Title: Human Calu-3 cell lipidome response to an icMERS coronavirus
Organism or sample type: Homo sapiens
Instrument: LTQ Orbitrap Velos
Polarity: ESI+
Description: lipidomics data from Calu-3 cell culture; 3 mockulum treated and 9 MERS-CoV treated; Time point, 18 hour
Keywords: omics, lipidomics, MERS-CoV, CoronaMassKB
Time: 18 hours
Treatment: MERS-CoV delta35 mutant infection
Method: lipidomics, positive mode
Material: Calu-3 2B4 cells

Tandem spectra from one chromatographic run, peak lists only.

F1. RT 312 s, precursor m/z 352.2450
Main peaks [above 20% of base peak]: [334.2188, 335.2827]
Other peaks [below 20%]: [100.0039, 101.1180, 136.9997, 138.1844, 155.1474, 177.1177, 197.2052, 208.1463, 220.2006, 222.1850, 234.1905, 238.1517, 250.2364, 251.2921, 252.1105, 254.1791, 264.1319, 276.3151, 277.2287, 280.0561, 289.2115, 290.2830, 292.3341, 293.2516, 294.2941, 295.0786, 299.3515, 307.3479, 308.2695, 309.1431, 317.1476, 320.3077, 321.2711, 324.2197]

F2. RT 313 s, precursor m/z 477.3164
Main peaks [above 20% of base peak]: [365.3933, 378.3276, 383.1870, 401.3880, 419.2957, 421.3425, 459.4818, 460.4009]
Other peaks [below 20%]: [140.1441, 229.2411, 249.1953, 251.1728, 261.2359, 269.0025, 271.2441, 283.3400, 309.3293, 314.9230, 325.2682, 337.2711, 343.3196, 349.3475, 362.7998, 364.3531, 367.4258, 389.4413, 394.0363, 403.3075, 417.0074, 420.3221, 433.4499, 441.3978, 442.3955, 446.4112, 466.4147, 468.7763]

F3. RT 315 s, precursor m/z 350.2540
Main peaks [above 20% of base peak]: [292.1326, 332.3184, 333.3049]
Other peaks [below 20%]: [99.0478, 123.0030, 183.1061, 224.1503, 234.1524, 236.1199, 250.1938, 262.1391, 264.1681, 266.1740, 275.1610, 278.2400, 287.2407, 293.2131, 294.1854, 305.2429, 314.2029, 314.9016, 318.1168, 322.3716, 335.3317]

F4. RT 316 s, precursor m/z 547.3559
Main peaks [above 20% of base peak]: [487.4037, 489.3378, 501.0215, 520.8937, 529.2736, 530.1249]
Other peaks [below 20%]: [168.9541, 227.2030, 269.0735, 297.0140, 317.1559, 320.7527, 357.2739, 411.1443, 415.3832, 416.2401, 426.7398, 449.2480, 453.3633, 457.4417, 459.2295, 462.1923, 465.1830, 471.4469, 488.4816, 493.5518, 502.4180, 503.2850, 504.2101, 511.5359, 518.2964, 521.5205, 524.8253, 534.8325, 538.5721, 539.3614]

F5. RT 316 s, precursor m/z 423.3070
Main peaks [above 20% of base peak]: [292.2022, 360.2283, 378.2385]
Other peaks [below 20%]: [291.1582, 363.2084, 365.1931, 405.2210]

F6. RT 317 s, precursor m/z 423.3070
Main peaks [above 20% of base peak]: [347.3046, 365.3322, 378.2715]
Other peaks [below 20%]: [157.0467, 197.1099, 213.0647, 215.1382, 217.0167, 253.2145, 291.1407, 292.2512, 311.1474, 329.3408, 335.2730, 345.1317, 346.1151, 349.3152, 363.3000, 377.3075, 405.3699, 406.2535, 414.9927]

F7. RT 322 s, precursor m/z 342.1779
Main peaks [above 20% of base peak]: [279.2233, 324.2025, 325.2135]
Other peaks [below 20%]: [91.1107, 92.0226, 111.0091, 166.0264, 178.0839, 197.0215, 201.0210, 207.1036, 219.1445, 220.1692, 226.0287, 235.1287, 237.1901, 250.0980, 253.0323, 256.1888, 265.3020, 266.2199, 281.2031, 282.2414, 283.1990, 284.3347, 295.2568, 296.2442, 297.2392, 298.2360, 300.2676, 306.2817, 307.2481, 310.2960, 312.2865, 314.2415, 327.2868]

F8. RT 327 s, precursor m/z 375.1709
Main peaks [above 20% of base peak]: [263.0469, 319.1093, 375.1723]

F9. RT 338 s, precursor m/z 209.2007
Main peaks [above 20% of base peak]: [122.9794, 148.9813, 191.0481]
Other peaks [below 20%]: [109.1115, 113.0936, 135.0164, 137.0359, 151.0526, 153.0697, 163.0752, 165.0662, 167.0188, 173.0920, 181.1369, 190.2338]

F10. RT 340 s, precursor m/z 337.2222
Main peaks [above 20% of base peak]: [279.1566, 292.2018]
Other peaks [below 20%]: [91.0538, 221.1154, 263.1618, 279.1926, 305.2215, 319.1851]

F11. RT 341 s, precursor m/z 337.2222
Main peaks [above 20% of base peak]: [292.2229]
Other peaks [below 20%]: [277.1695, 279.2391, 319.2190, 320.2245]

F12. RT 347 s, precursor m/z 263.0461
Main peaks [above 20% of base peak]: [245.1397]
Other peaks [below 20%]: [113.0522, 123.1310, 125.0214, 147.1307, 149.0223, 151.0615, 163.1578, 177.1635, 179.1502, 187.1921, 189.0947, 199.2086, 201.1698, 203.1049, 204.1682, 205.1790, 207.1661, 217.0643, 219.2273, 221.2500, 227.0764, 235.1862, 244.2515, 246.0529]

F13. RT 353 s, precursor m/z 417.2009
Main peaks [above 20% of base peak]: [332.2695, 343.1471, 357.2722, 359.4085, 381.2957, 385.2961, 399.4312]
Other peaks [below 20%]: [123.0544, 126.0749, 140.0527, 155.0471, 183.1066, 185.2268, 189.1911, 197.1761, 223.0649, 226.1734, 285.2258, 297.2334, 304.1765, 314.1192, 315.1997, 316.2059, 318.2948, 329.1479, 330.1827, 332.9618, 356.2870, 361.2889, 371.4090, 372.1899, 373.1412, 382.3028, 383.4244, 398.7630, 400.3789]

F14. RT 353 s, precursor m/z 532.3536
Main peaks [above 20% of base peak]: [375.1722, 431.2343, 487.2973]
Other peaks [below 20%]: [319.1099, 532.3548]

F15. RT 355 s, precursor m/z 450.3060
Main peaks [above 20% of base peak]: [292.2015]
Other peaks [below 20%]: [100.1114, 100.9435, 106.1151, 121.9542, 130.8562, 223.9997, 264.1340, 326.7076, 391.2198, 392.2426, 392.2843, 394.0907, 404.3358, 420.5066, 450.3067]

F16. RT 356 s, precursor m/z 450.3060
Main peaks [above 20% of base peak]: [392.3083, 432.3504, 433.2616]
Other peaks [below 20%]: [156.1729, 292.2105, 336.2059, 374.4232, 387.3886, 390.2939, 391.3725, 393.1609, 394.1472, 414.0961, 415.3101, 434.0238, 441.9594]

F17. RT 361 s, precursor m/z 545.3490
Main peaks [above 20% of base peak]: [237.2387, 239.0461, 253.1582, 255.1215, 281.0699, 295.2515, 297.1860, 313.1756, 353.3157, 355.2741, 369.2959, 371.2192, 411.2880, 413.3274, 425.4073, 429.3469, 471.4218, 485.3591, 499.2359, 527.4544]
Other peaks [below 20%]: [159.1306, 181.0453, 183.0841, 195.0428, 197.0467, 309.2450, 311.2098, 339.2925, 407.2436, 427.3214, 428.4575, 486.4389, 487.4254, 501.0034, 523.0995, 528.4350]

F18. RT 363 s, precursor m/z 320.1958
Main peaks [above 20% of base peak]: [237.1169, 263.0790, 302.1803, 303.1690, 304.1840]
Other peaks [below 20%]: [149.0687, 153.0838, 193.1281, 205.1396, 209.1411, 219.1175, 221.1570, 233.2155, 236.1464, 238.0971, 246.1710, 247.1584, 261.1025, 264.0075, 265.0216, 275.1460, 279.1991, 285.2033, 286.3364, 289.2386, 293.2495]

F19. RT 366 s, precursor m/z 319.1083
Main peaks [above 20% of base peak]: [263.0468, 319.1094]

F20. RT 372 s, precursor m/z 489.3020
Main peaks [above 20% of base peak]: [432.3148, 433.2525]
Other peaks [below 20%]: [372.2243, 376.1602, 377.1845, 431.2351]

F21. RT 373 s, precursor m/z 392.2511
Main peaks [above 20% of base peak]: [292.2018]
Other peaks [below 20%]: [289.2023, 290.2059, 307.2126, 308.2161, 373.2600, 374.2659]

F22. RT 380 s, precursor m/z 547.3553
Main peaks [above 20% of base peak]: [487.2333, 488.3324, 529.3116, 530.4586]
Other peaks [below 20%]: [171.1331, 172.1215, 183.2036, 223.1666, 226.0972, 236.8147, 241.1501, 247.1364, 255.2032, 263.2989, 292.2207, 309.2561, 354.4032, 357.2691, 369.3168, 376.2913, 392.2795, 429.2479, 431.0306, 435.4244, 453.2227, 457.4112, 463.1465, 471.4388, 473.3686, 485.6788, 489.4224, 501.3502, 503.4921, 504.4532, 515.4173, 535.6156]

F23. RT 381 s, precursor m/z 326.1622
Main peaks [above 20% of base peak]: [219.1187, 242.9992, 308.1787, 309.2307]
Other peaks [below 20%]: [170.0926, 171.1613, 208.1808, 225.1841, 236.1706, 237.1307, 238.1177, 239.1484, 252.0676, 266.2070, 267.2614, 269.2164, 273.2463, 280.1974, 281.1522, 290.2266, 291.1864, 293.1830, 294.2837, 298.1434, 307.2804, 311.3058]

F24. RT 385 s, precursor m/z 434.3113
Main peaks [above 20% of base peak]: [376.2799, 416.2765]
Other peaks [below 20%]: [292.3206, 321.0739, 322.1894, 323.0814, 332.2736, 333.2521, 358.3599, 360.2636, 364.2709, 371.2014, 374.4268, 377.2230, 378.3130, 389.3214, 392.3920, 415.4680, 417.3407]

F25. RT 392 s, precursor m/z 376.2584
Main peaks [above 20% of base peak]: [293.2539, 302.2271, 319.1546, 320.1762, 358.3456]
Other peaks [below 20%]: [209.1472, 275.2313, 292.2660]

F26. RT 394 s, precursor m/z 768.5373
Main peaks [above 20% of base peak]: [292.1993, 293.1335, 376.2621, 377.2694, 392.2830, 393.2943, 670.5442, 751.2751]
Other peaks [below 20%]: [431.1977, 465.2878, 469.2842, 478.2502, 485.2646, 509.3683, 531.3586, 581.3473, 622.6533, 627.6896, 638.8589, 657.0420, 658.3655, 668.6225, 674.5342, 682.3556, 683.1785, 684.1862, 705.3283, 708.0272, 709.1401, 712.9596, 728.4661, 733.2773, 743.8579, 750.4188, 757.8823, 760.2997]

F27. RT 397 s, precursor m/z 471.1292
Main peaks [above 20% of base peak]: [195.0150, 339.3518, 397.2953, 410.1611, 411.2494, 413.2621, 452.3059, 453.3363, 454.2697]
Other peaks [below 20%]: [197.0689, 225.0361, 237.1960, 239.1321, 267.1917, 269.1875, 277.1037, 279.3334, 283.1637, 295.2074, 297.2196, 327.0039, 337.3203, 338.3766, 341.2486, 351.2527, 352.2368, 353.2544, 354.2014, 355.2738, 369.3097, 394.2919, 395.3275, 411.9752, 435.3531, 439.2121, 441.3401]

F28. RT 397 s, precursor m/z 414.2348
Main peaks [above 20% of base peak]: [211.1079, 301.1428, 313.1740, 330.2186, 355.2456, 384.2232, 397.2317]

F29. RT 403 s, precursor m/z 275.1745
Main peaks [above 20% of base peak]: [219.0822, 229.1227, 247.1585, 257.1128]
Other peaks [below 20%]: [108.9927, 145.0222, 147.0525, 148.9908, 153.0870, 159.1178, 161.0966, 163.0528, 175.0897, 177.0444, 179.1416, 185.1598, 187.1577, 189.0737, 191.1122, 199.0658, 201.0923, 203.0672, 205.1111, 213.1161, 215.1595, 217.1127, 218.1535, 231.1533, 233.1122, 239.2135, 240.2469, 258.1920]

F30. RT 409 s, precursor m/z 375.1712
Main peaks [above 20% of base peak]: [293.1888, 302.2138, 319.1266, 358.2837]
Other peaks [below 20%]: [209.0845, 263.0469, 275.1665, 292.2496]

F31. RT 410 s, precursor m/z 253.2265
Main peaks [above 20% of base peak]: [217.1773, 225.2225, 235.1975]
Other peaks [below 20%]: [123.0585, 137.0921, 175.1312, 177.0743, 179.1474, 193.1194, 195.0875, 197.1488, 207.2199, 211.1103, 218.2462, 236.1737]

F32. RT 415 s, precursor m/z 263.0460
Main peaks [above 20% of base peak]: [148.9938, 189.0242, 201.0859, 217.0737, 235.1060, 245.1325]
Other peaks [below 20%]: [112.9859, 123.1078, 135.0491, 141.0509, 147.0338, 161.1294, 165.1289, 175.0458, 177.0833, 187.1503, 203.0828, 204.1060, 205.0779, 207.1410, 219.1790, 221.1824, 227.0698, 230.0826, 231.0596, 234.1585, 244.2031, 246.2022]

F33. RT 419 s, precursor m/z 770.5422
Main peaks [above 20% of base peak]: [395.4670, 465.3343, 531.2941, 532.3163, 689.3622, 710.3436, 752.6204, 753.5821, 760.2433]
Other peaks [below 20%]: [279.9509, 284.8925, 393.3698, 394.3658, 409.1628, 417.2807, 456.2670, 466.4102, 472.2903, 485.2382, 509.3110, 538.1874, 551.4401, 568.3619, 652.5162, 654.4742, 669.7477, 673.1107, 685.4926, 707.1516, 708.2161, 712.1539, 713.3414, 725.2320, 726.6111, 728.4370, 734.6308]

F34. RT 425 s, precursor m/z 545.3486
Main peaks [above 20% of base peak]: [170.1310, 295.2180, 297.2273, 311.2090, 353.2977, 369.3055, 376.1525, 377.1247, 411.3629, 413.3837, 429.2985, 457.4094, 471.3648, 485.4138, 487.3674, 527.3749, 528.5344]
Other peaks [below 20%]: [225.1726, 237.2769, 253.2368, 254.1928, 261.1694, 313.2102, 355.3557, 373.1952, 375.3660, 387.1774, 427.4916, 445.3771, 455.3877, 469.0474, 473.0628, 488.3215, 498.3831, 508.9832, 513.4594]

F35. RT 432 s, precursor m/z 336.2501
Main peaks [above 20% of base peak]: [318.2016]
Other peaks [below 20%]: [252.0760, 308.2336, 319.1450]

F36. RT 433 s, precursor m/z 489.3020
Main peaks [above 20% of base peak]: [432.3488, 433.2836]
Other peaks [below 20%]: [376.2284, 377.2103]

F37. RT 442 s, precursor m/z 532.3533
Main peaks [above 20% of base peak]: [431.2467, 487.2950]
Other peaks [below 20%]: [377.3466]

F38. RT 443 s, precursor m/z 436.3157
Main peaks [above 20% of base peak]: [376.2721, 377.2784, 378.3232, 418.5037, 419.3885]
Other peaks [below 20%]: [277.2224, 285.0505, 301.2946, 324.1418, 329.1614, 334.2730, 351.0719, 352.4201, 379.2697, 380.2945, 382.3718, 385.2901, 390.3278, 391.3680, 400.3976]

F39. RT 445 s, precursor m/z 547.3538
Main peaks [above 20% of base peak]: [171.0303, 172.1084, 376.2605, 487.2546]
Other peaks [below 20%]: [169.9290, 271.2277, 361.2640, 453.2372, 471.1655, 488.1803, 503.4156, 529.2589, 530.3038]

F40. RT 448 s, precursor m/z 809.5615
Main peaks [above 20% of base peak]: [434.2521, 531.3709]
Other peaks [below 20%]: [208.0233, 330.3575, 399.3286, 416.2488, 432.2568, 433.3104, 498.2308, 525.3777, 532.3374, 551.1425, 585.3747, 603.5421, 625.6851, 629.3652, 633.5972, 643.3972, 688.2612, 711.4980, 712.9042, 723.9136, 725.0007, 727.2651, 739.2996, 747.3016, 748.1315, 749.4465, 751.5851, 753.3282, 763.8992, 767.0724, 771.5818, 773.4606, 791.3369, 792.6509]
